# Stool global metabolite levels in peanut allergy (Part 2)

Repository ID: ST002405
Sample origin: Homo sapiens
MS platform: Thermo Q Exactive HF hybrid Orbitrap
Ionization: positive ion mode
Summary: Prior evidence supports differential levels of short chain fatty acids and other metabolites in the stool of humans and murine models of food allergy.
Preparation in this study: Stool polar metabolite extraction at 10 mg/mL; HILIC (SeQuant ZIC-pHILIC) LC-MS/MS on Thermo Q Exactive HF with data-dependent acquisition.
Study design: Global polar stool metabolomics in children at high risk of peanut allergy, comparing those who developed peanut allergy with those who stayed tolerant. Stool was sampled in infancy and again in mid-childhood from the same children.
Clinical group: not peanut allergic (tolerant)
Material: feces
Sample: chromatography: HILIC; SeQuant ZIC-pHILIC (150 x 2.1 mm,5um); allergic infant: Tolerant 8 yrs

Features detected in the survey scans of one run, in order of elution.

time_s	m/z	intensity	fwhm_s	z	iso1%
313	138.0553	1.3e5	33	-	-
313	215.1400	1.1e5	13	-	-
313	174.0767	1.0e5	13	-	-
313	320.2416	1.0e5	22	-	-
314	226.0712	2.8e5	18	-	-
314	247.1726	1.2e5	35	-	-
314	320.2448	1.1e5	18	-	-
314	212.1364	1.0e5	40	-	-
315	213.1236	3.1e5	24	-	-
315	273.1796	1.6e5	57	-	-
315	468.2473	1.6e5	33	-	-
315	247.1745	1.1e5	38	-	-
318	224.1033	5.4e5	22	-	-
318	202.1804	4.8e5	33	-	-
318	218.0815	3.8e5	41	-	-
318	140.0822	2.8e5	18	-	-
318	228.1233	2.6e5	39	-	-
318	285.1433	1.7e5	62	-	-
318	468.2523	1.7e5	26	-	-
318	248.1488	1.6e5	20	-	-
320	226.1078	3.4e5	16	-	-
320	288.1453	3.0e5	37	-	-
320	280.1181	2.8e5	39	-	-
320	251.1034	2.2e5	15	-	-
320	226.1277	2.2e5	34	-	-
320	170.0927	2.0e5	25	-	-
320	220.1549	1.4e5	18	-	-
320	242.1397	1.3e5	27	-	-
320	231.0851	1.2e5	11	-	-
320	197.1289	1.1e5	43	-	-
321	237.0975	3.0e5	10	-	-
321	134.0816	2.5e5	23	-	-
321	206.0926	2.5e5	29	-	-
321	252.1078	1.6e5	26	-	-
321	248.1119	1.6e5	35	-	-
321	240.1232	1.5e5	32	-	-
321	180.0883	1.4e5	23	-	-
321	284.1113	1.4e5	58	-	-
321	241.0809	1.3e5	19	-	-
321	225.0869	1.3e5	24	-	-
